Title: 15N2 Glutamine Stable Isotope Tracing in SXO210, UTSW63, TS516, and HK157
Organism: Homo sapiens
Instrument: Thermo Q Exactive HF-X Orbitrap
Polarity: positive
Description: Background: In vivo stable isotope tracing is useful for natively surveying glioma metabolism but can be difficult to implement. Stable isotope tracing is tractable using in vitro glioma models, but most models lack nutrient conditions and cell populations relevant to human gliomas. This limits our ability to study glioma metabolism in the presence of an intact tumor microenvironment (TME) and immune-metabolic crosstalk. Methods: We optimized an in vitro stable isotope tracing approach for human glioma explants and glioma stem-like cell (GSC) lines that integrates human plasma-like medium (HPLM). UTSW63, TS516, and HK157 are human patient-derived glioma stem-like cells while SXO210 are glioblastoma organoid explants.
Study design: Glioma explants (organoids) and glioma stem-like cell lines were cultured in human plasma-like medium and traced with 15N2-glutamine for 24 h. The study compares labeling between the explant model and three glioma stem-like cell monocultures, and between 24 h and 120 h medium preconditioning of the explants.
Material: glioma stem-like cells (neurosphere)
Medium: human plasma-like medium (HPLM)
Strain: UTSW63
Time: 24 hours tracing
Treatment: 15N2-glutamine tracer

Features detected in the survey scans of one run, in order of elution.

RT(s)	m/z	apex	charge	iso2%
495	223.971	2.0e5	-	-
495	187.012	1.9e5	-	-
495	399.013	1.4e5	-	-
496	358.120	4.6e5	-	-
496	208.994	1.9e5	-	-
496	336.139	1.3e5	-	-
496	148.047	1.2e5	-	-
498	229.979	1.8e5	-	-
498	81.044	7.7e4	-	-
499	162.075	2.6e5	-	-
499	104.087	2.4e5	-	-
499	104.113	8.2e4	-	-
499	549.050	5.8e4	-	-
500	511.094	3.2e5	-	-
500	491.106	1.3e5	-	-
500	527.068	9.9e4	-	-
500	534.072	8.8e4	-	-
500	528.065	8.5e4	-	-
500	148.113	5.8e4	-	-
500	615.067	5.6e4	1	-
500	231.938	4.8e4	-	-
500	213.159	4.7e4	-	-
500	308.099	3.7e4	-	-
501	512.091	2.7e5	-	-
501	199.990	1.3e5	-	-
501	253.084	1.0e5	-	-
501	432.067	9.4e4	-	-
501	309.060	8.9e4	-	-
501	194.979	6.8e4	-	-
501	352.027	5.9e4	-	-
501	550.048	5.3e4	-	-
501	378.070	4.3e4	-	-
501	306.128	3.7e4	-	-
501	536.091	2.6e4	-	-
501	150.026	2.4e4	-	-
502	193.982	4.3e5	-	-
502	112.050	4.0e5	-	-
502	113.047	3.1e5	-	-
502	330.045	1.7e5	-	-
502	74.023	1.6e5	-	-
502	89.036	1.3e5	-	-
502	533.076	1.2e5	-	-
502	215.964	1.2e5	-	-
502	179.005	1.2e5	-	-
502	116.034	1.0e5	-	-
502	431.070	1.0e5	-	-
502	209.956	8.9e4	-	-
502	264.039	6.4e4	-	-
502	486.062	5.9e4	-	-
502	260.073	4.7e4	-	-
502	368.001	4.1e4	-	-
502	594.085	4.0e4	-	-
502	275.066	3.7e4	-	-
502	453.052	3.7e4	-	-
502	514.109	3.5e4	-	-
502	156.980	3.0e4	-	-
502	114.044	3.0e4	-	-
502	332.040	2.4e4	-	-
503	317.064	9.0e4	-	-
503	464.080	8.5e4	-	-
503	308.063	7.3e4	-	-
503	508.044	5.4e4	-	-
503	98.919	4.3e4	-	-
503	328.080	3.8e4	-	-
505	316.068	2.7e5	-	-
505	300.093	2.4e5	-	-
505	104.088	2.0e5	-	-
505	372.070	1.6e5	-	-
505	104.109	1.2e5	-	-
505	126.022	8.6e4	-	-
505	104.992	7.3e4	-	-
505	346.019	7.0e4	-	-
505	133.080	6.6e4	-	-
505	322.076	6.2e4	-	-
505	231.097	5.8e4	-	-
505	287.054	4.7e4	-	-
505	349.054	4.3e4	-	-
505	683.061	3.8e4	-	-
505	139.987	3.4e4	-	-
506	104.070	2.5e5	-	-
506	279.109	1.4e5	-	-
506	390.981	1.2e5	-	-
506	276.118	9.3e4	-	-
506	277.115	7.8e4	-	-
506	301.091	5.8e4	-	-
506	161.977	4.9e4	-	-
506	304.898	4.7e4	-	-
506	109.076	4.7e4	-	-
506	335.036	4.6e4	-	-
506	412.963	3.4e4	-	-
506	178.986	3.3e4	-	-
506	159.087	3.3e4	-	-
506	396.989	3.2e4	-	-
506	134.117	3.0e4	-	-
506	84.064	2.5e4	-	-
507	368.999	2.7e5	-	-
507	128.953	1.9e5	-	-
507	375.007	1.8e5	-	-
507	315.066	1.1e5	-	-
507	96.922	1.1e5	-	-
